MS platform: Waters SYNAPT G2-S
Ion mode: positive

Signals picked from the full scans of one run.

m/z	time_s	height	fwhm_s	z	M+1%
309.204	702	3.7e3	244	-	-
631.573	702	2.3e3	20	-	-
706.491	702	2.1e3	40	-	-
601.875	702	2.1e3	26	-	-
852.587	705	6.4e3	15	-	-
705.437	705	3.4e3	388	-	-
229.086	705	2.7e3	759	-	-
538.522	705	2.5e3	58	-	-
857.603	705	2.3e3	125	-	-
421.329	705	1.9e3	20	-	-
661.491	705	1.9e3	23	-	-
836.597	708	2.8e3	23	-	-
546.399	711	1.9e3	23	-	-
337.274	714	5.1e3	29	-	-
464.836	714	3.4e3	373	-	-
576.477	714	3.3e3	76	-	-
114.111	714	2.4e3	207	-	-
210.160	714	2.1e3	24	-	-
392.290	714	2.1e3	21	-	-
670.449	714	2.1e3	26	-	-
95.086	714	2.0e3	15	-	-
312.168	717	2.2e3	26	-	-
241.204	717	2.2e3	46	-	-
651.472	717	2.0e3	35	-	-
121.040	720	2.8e3	219	-	-
587.868	720	2.7e3	238	-	-
666.638	720	2.1e3	14	-	-
151.097	720	2.1e3	29	-	-
665.530	723	3.1e3	70	-	-
1184.846	723	2.2e3	49	-	-
74.097	723	2.1e3	26	-	-
215.125	728	1.4e4	241	-	-
495.267	728	2.8e3	20	-	-
135.117	728	2.3e3	61	-	-
503.309	728	2.2e3	110	-	-
85.101	728	2.1e3	58	-	-
397.295	728	1.9e3	26	-	-
605.550	731	1.0e4	17	-	-
746.568	731	9.8e3	17	-	-
308.207	731	2.9e3	264	-	-
472.322	731	2.9e3	235	-	-
327.229	731	2.7e3	215	-	-
224.128	731	2.5e3	213	-	-
121.101	731	2.0e3	26	-	-
696.649	734	1.3e4	64	1	46
656.536	734	4.3e3	32	-	-
602.522	734	3.9e3	46	-	-
266.172	734	2.3e3	183	-	-
169.117	734	2.1e3	26	-	-
581.400	737	1.3e4	15	-	-
640.536	737	2.2e3	119	-	-
628.501	737	1.9e3	21	-	-
561.451	740	2.1e3	67	-	-
623.889	740	2.0e3	52	-	-
799.669	743	8.2e3	12	1	50
132.102	743	2.7e3	216	-	-
172.095	743	2.4e3	194	-	-
617.886	743	2.3e3	40	-	-
344.227	743	2.1e3	187	-	-
665.516	746	4.1e3	12	-	-
773.650	749	6.9e3	17	-	-
149.108	749	2.7e3	219	-	-
701.532	749	2.2e3	61	-	-
540.447	749	2.0e3	17	-	-
133.068	752	2.7e3	216	-	-
325.272	752	2.0e3	52	-	-
601.876	757	2.2e3	26	-	-
588.551	760	5.8e3	87	-	-
604.525	760	3.4e3	52	-	-
665.529	763	2.2e3	24	-	-
722.502	763	2.1e3	26	-	-
198.185	763	1.9e3	44	-	-
165.139	766	3.6e3	379	-	-
114.092	766	2.8e3	222	-	-
226.180	766	2.5e3	194	-	-
95.086	769	2.2e3	44	-	-
439.341	769	2.2e3	29	-	-
277.105	772	3.1e3	276	-	-
620.472	772	2.1e3	26	-	-
566.930	772	2.0e3	24	-	-
331.216	772	2.0e3	46	-	-
327.079	775	2.2e3	20	-	-
560.328	778	3.0e3	226	-	-
632.396	778	2.2e3	20	-	-
749.038	778	2.1e3	47	-	-
489.361	778	2.0e3	34	-	-
799.669	781	6.7e3	14	-	-
683.498	781	2.6e3	46	-	-
696.438	786	2.4e3	219	-	-
601.876	792	2.3e3	23	-	-
631.894	798	4.2e3	750	-	-
653.907	798	3.7e3	388	-	-
573.359	798	2.8e3	197	-	-
421.233	801	3.9e3	379	-	-
645.400	801	3.4e3	762	-	-
595.371	801	3.0e3	241	-	-
619.470	804	5.4e3	133	-	-
250.178	804	4.2e3	273	-	-
705.439	804	3.9e3	24	-	-
660.440	804	3.5e3	229	-	-
